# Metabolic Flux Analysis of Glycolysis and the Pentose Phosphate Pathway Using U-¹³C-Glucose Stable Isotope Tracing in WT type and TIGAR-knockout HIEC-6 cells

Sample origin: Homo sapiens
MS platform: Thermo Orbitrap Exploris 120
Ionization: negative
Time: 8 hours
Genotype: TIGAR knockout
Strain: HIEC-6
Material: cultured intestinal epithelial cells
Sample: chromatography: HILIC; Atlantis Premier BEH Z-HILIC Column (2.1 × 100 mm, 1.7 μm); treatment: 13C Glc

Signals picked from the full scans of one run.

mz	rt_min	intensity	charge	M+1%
194.9058	7.12	3.2e7	1	0
116.9286	7.12	1.7e7	-	-
117.9287	7.12	1.9e6	-	-
136.8917	7.12	1.8e6	-	-
116.9286	7.16	1.6e7	-	-
272.8832	7.16	2.8e6	-	-
117.9287	7.16	1.9e6	-	-
116.9286	7.19	1.6e7	1	0
134.8947	7.20	5.8e6	-	-
136.8917	7.20	1.8e6	-	-
116.9286	7.28	1.4e7	-	-
116.9286	7.29	1.4e7	-	-
217.8539	7.29	2.1e6	-	-
136.8917	7.29	1.9e6	-	-
216.8538	7.30	8.6e6	-	-
136.8917	7.30	1.8e6	-	-
136.8917	7.32	1.9e6	-	-
116.9286	7.33	1.4e7	-	-
134.8947	7.33	5.6e6	-	-
216.8538	7.36	9.0e6	-	-
116.9286	7.40	1.3e7	1	0
136.8917	7.43	1.8e6	-	-
134.8947	7.43	5.0e6	-	-
116.9286	7.45	1.3e7	-	-
134.8947	7.46	5.7e6	-	-
294.8311	7.51	3.9e6	-	-
195.9058	7.52	1.9e6	-	-
235.9737	7.53	3.7e6	1	1
116.9286	7.54	1.2e7	1	0
116.9286	7.57	1.3e7	-	-
116.9286	7.68	1.2e7	-	-
116.9286	7.72	1.2e7	1	0
216.8538	7.73	7.4e6	-	-
134.8948	7.76	4.7e6	-	-
116.9286	7.77	1.2e7	-	-
136.8917	7.79	1.8e6	-	-
134.8947	7.81	5.4e6	-	-
134.8947	7.83	5.6e6	-	-
216.8538	7.87	6.7e6	-	-
116.9286	7.88	1.2e7	-	-
116.9286	7.93	1.1e7	-	-
134.8948	7.95	4.2e6	-	-
116.9285	7.95	1.1e7	-	-
116.9286	8.00	1.1e7	-	-
134.8948	8.07	5.4e6	-	-
134.8947	8.12	4.3e6	-	-
116.9286	8.13	1.1e7	-	-
134.8947	8.14	5.3e6	-	-
116.9286	8.15	1.0e7	-	-
235.9737	8.17	2.7e6	1	1
116.9286	8.18	1.1e7	-	-
134.8947	8.20	4.8e6	-	-
216.8538	8.21	5.0e6	-	-
134.8947	8.25	5.2e6	-	-
116.9286	8.27	1.1e7	-	-
116.9286	8.29	1.0e7	-	-
216.8538	8.29	4.6e6	-	-
116.9285	8.31	1.0e7	-	-
134.8947	8.32	5.1e6	-	-
134.8947	8.33	4.6e6	-	-
116.9286	8.34	1.1e7	-	-
116.9286	8.44	1.0e7	-	-
134.8947	8.47	4.9e6	-	-
134.8948	8.52	4.6e6	-	-
116.9286	8.54	1.0e7	-	-
134.8947	8.54	5.1e6	-	-
116.9286	8.57	9.8e6	-	-
116.9286	8.60	9.9e6	-	-
134.8947	8.60	4.8e6	-	-
216.8538	8.61	3.3e6	-	-
216.8538	8.63	3.3e6	-	-
134.8947	8.64	5.1e6	-	-
116.9286	8.69	9.4e6	1	0
116.9286	8.70	9.7e6	1	0
116.9286	8.78	9.7e6	-	-
116.9286	8.82	9.4e6	-	-
216.8538	8.88	2.9e6	-	-
116.9286	8.91	9.4e6	1	0
116.9286	8.92	9.2e6	1	0
134.8948	8.93	5.0e6	-	-
134.8947	8.95	4.8e6	-	-
116.9286	8.97	9.5e6	-	-
134.8947	8.98	5.0e6	-	-
116.9286	8.98	9.2e6	-	-
116.9286	9.02	9.3e6	-	-
116.9286	9.05	9.2e6	-	-
134.8948	9.05	4.9e6	-	-
116.9286	9.07	9.6e6	-	-
134.8947	9.12	4.5e6	-	-
223.0284	9.12	1.8e6	-	-
116.9286	9.12	9.4e6	-	-
194.9058	9.14	2.5e6	-	-
216.8538	9.14	2.4e6	-	-
134.8947	9.15	4.6e6	-	-
116.9286	9.21	9.2e6	-	-
134.8947	9.21	4.3e6	-	-
116.9286	9.23	9.1e6	-	-
134.8947	9.25	4.8e6	-	-
134.8947	9.27	4.5e6	-	-
116.9286	9.30	9.4e6	-	-
134.8948	9.31	3.8e6	-	-
116.9286	9.35	9.4e6	-	-
134.8948	9.36	3.7e6	-	-
134.8947	9.40	4.1e6	-	-
116.9286	9.41	9.0e6	-	-
223.0284	9.44	2.0e6	-	-
134.8948	9.45	3.7e6	-	-
134.8947	9.47	3.9e6	-	-
116.9286	9.50	8.9e6	-	-
